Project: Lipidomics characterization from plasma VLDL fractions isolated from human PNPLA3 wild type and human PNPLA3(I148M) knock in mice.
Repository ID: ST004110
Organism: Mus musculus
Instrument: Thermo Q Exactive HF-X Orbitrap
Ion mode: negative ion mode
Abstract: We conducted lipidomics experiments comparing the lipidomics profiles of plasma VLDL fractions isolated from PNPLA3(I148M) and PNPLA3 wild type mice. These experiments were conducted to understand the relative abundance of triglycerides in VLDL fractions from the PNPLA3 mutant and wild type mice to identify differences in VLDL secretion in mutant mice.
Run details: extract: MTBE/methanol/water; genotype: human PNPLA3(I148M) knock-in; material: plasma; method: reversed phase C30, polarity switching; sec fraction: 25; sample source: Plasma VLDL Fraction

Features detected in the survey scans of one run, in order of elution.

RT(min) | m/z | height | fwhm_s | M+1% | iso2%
0.22 | 249.0061 | 1.7e5 | 46 | - | -
0.27 | 248.9407 | 1.7e5 | 23 | - | -
0.31 | 369.8786 | 1.4e5 | 45 | - | -
0.38 | 248.9539 | 2.1e5 | 8 | - | -
0.39 | 249.2141 | 7.0e4 | 12 | - | -
0.41 | 239.9030 | 6.7e4 | 35 | - | -
0.50 | 248.7299 | 7.6e4 | 14 | - | -
0.50 | 249.0102 | 6.4e4 | 6 | - | -
0.61 | 248.9378 | 9.8e4 | 17 | - | -
0.65 | 249.0414 | 2.6e5 | 4 | - | -
0.70 | 236.9288 | 7.2e4 | 4 | - | -
0.74 | 339.9046 | 9.6e4 | 41 | - | -
0.74 | 550.8805 | 6.7e4 | 20 | - | -
0.74 | 371.8765 | 6.3e4 | 48 | - | -
0.79 | 225.0059 | 8.9e4 | 24 | - | -
0.83 | 249.2142 | 7.0e4 | 10 | - | -
0.86 | 249.0409 | 1.9e5 | 12 | - | -
0.86 | 347.8761 | 7.8e4 | 51 | - | -
0.89 | 222.8977 | 1.0e5 | 17 | - | -
0.89 | 224.8034 | 6.9e4 | 30 | - | -
0.90 | 215.0512 | 6.7e4 | 4 | - | -
0.92 | 378.9331 | 1.2e5 | 31 | - | -
0.92 | 620.8649 | 8.9e4 | 28 | - | -
0.92 | 380.9313 | 7.1e4 | 16 | - | -
0.93 | 337.9065 | 2.2e5 | 41 | - | -
0.93 | 562.8749 | 2.0e5 | 45 | - | -
0.93 | 424.8887 | 1.1e5 | 31 | - | -
0.93 | 586.9036 | 9.3e4 | 48 | - | -
0.99 | 225.0029 | 1.6e5 | 7 | - | -
0.99 | 223.8388 | 1.4e5 | 4 | - | -
0.99 | 218.9653 | 1.3e5 | 7 | - | -
1.01 | 298.9435 | 2.0e5 | 11 | - | -
1.01 | 333.8392 | 1.8e5 | 4 | - | -
1.01 | 316.9612 | 1.7e5 | 10 | - | -
1.01 | 269.8443 | 1.7e5 | 4 | - | -
1.01 | 306.9195 | 1.2e5 | 13 | - | -
1.01 | 296.8905 | 1.1e5 | 9 | - | -
1.01 | 472.9346 | 9.0e4 | 19 | - | -
1.01 | 462.9076 | 7.1e4 | 13 | - | -
1.02 | 316.9488 | 2.0e5 | 12 | - | -
1.02 | 508.8886 | 1.4e5 | 12 | - | -
1.02 | 222.8783 | 7.4e4 | 8 | - | -
1.04 | 492.8749 | 1.3e5 | 13 | - | -
1.04 | 496.8689 | 1.2e5 | 15 | - | -
1.04 | 364.8782 | 9.2e4 | 5 | - | -
1.05 | 307.8982 | 2.8e5 | 8 | - | -
1.05 | 351.9425 | 2.7e5 | 4 | - | -
1.05 | 226.9658 | 2.4e5 | 4 | - | -
1.05 | 248.9496 | 1.9e5 | 34 | - | -
1.05 | 309.8955 | 1.8e5 | 9 | - | -
1.05 | 243.7553 | 1.8e5 | 5 | - | -
1.05 | 320.9035 | 1.8e5 | 8 | - | -
1.05 | 325.1848 | 1.6e5 | 4 | - | -
1.05 | 275.1000 | 1.6e5 | 4 | - | -
1.05 | 258.9165 | 1.5e5 | 11 | - | -
1.05 | 322.9006 | 1.2e5 | 10 | - | -
1.05 | 247.1052 | 1.2e5 | 7 | - | -
1.05 | 536.8644 | 1.1e5 | 19 | - | -
1.05 | 844.9490 | 1.1e5 | 9 | - | -
1.05 | 345.9068 | 1.1e5 | 7 | - | -
1.05 | 262.9897 | 1.0e5 | 12 | - | -
1.05 | 374.9072 | 8.0e4 | 11 | - | -
1.07 | 225.0004 | 2.3e5 | 5 | - | -
1.08 | 246.9058 | 1.6e5 | 13 | - | -
1.08 | 528.8327 | 1.2e5 | 10 | - | -
1.08 | 241.1446 | 1.1e5 | 14 | - | -
1.08 | 542.8502 | 1.0e5 | 12 | - | -
1.08 | 248.7302 | 8.5e4 | 33 | - | -
1.08 | 458.9136 | 8.0e4 | 14 | - | -
1.08 | 384.9360 | 7.4e4 | 21 | - | -
1.08 | 530.8300 | 7.3e4 | 13 | - | -
1.10 | 460.9108 | 1.1e5 | 14 | - | -
1.10 | 284.1142 | 8.9e4 | 10 | - | -
1.10 | 498.8663 | 8.2e4 | 16 | - | -
1.11 | 494.8720 | 1.4e5 | 14 | - | -
1.13 | 359.9189 | 2.1e5 | 8 | - | -
1.13 | 244.9083 | 1.9e5 | 13 | - | -
1.13 | 510.8837 | 1.4e5 | 11 | - | -
1.13 | 363.9126 | 6.3e4 | 5 | - | -
1.14 | 618.8677 | 8.4e4 | 14 | - | -
1.14 | 544.8461 | 8.0e4 | 13 | - | -
1.14 | 452.9237 | 7.6e4 | 9 | - | -
1.14 | 251.0961 | 7.3e4 | 5 | - | -
1.14 | 351.1244 | 6.8e4 | 7 | - | -
1.14 | 442.8949 | 6.5e4 | 8 | - | -
1.14 | 512.8809 | 6.3e4 | 13 | - | -
1.16 | 361.9157 | 2.5e5 | 7 | - | -
1.16 | 228.1603 | 6.6e4 | 7 | - | -
1.17 | 526.8358 | 6.9e4 | 13 | - | -
1.19 | 447.1352 | 2.2e5 | 9 | 21 | -
1.19 | 411.1611 | 1.7e5 | 14 | - | -
1.19 | 622.8619 | 8.9e4 | 29 | - | -
1.19 | 517.2028 | 8.1e4 | 6 | - | -
1.20 | 333.1138 | 8.1e4 | 11 | - | -
1.22 | 285.0773 | 1.1e5 | 7 | - | -
1.22 | 224.8034 | 1.0e5 | 65 | - | -
1.22 | 258.1353 | 7.1e4 | 6 | - | -
1.23 | 265.0715 | 1.1e5 | 19 | - | -
1.23 | 306.1223 | 9.3e4 | 10 | - | -
1.26 | 213.0557 | 1.3e5 | 9 | - | -
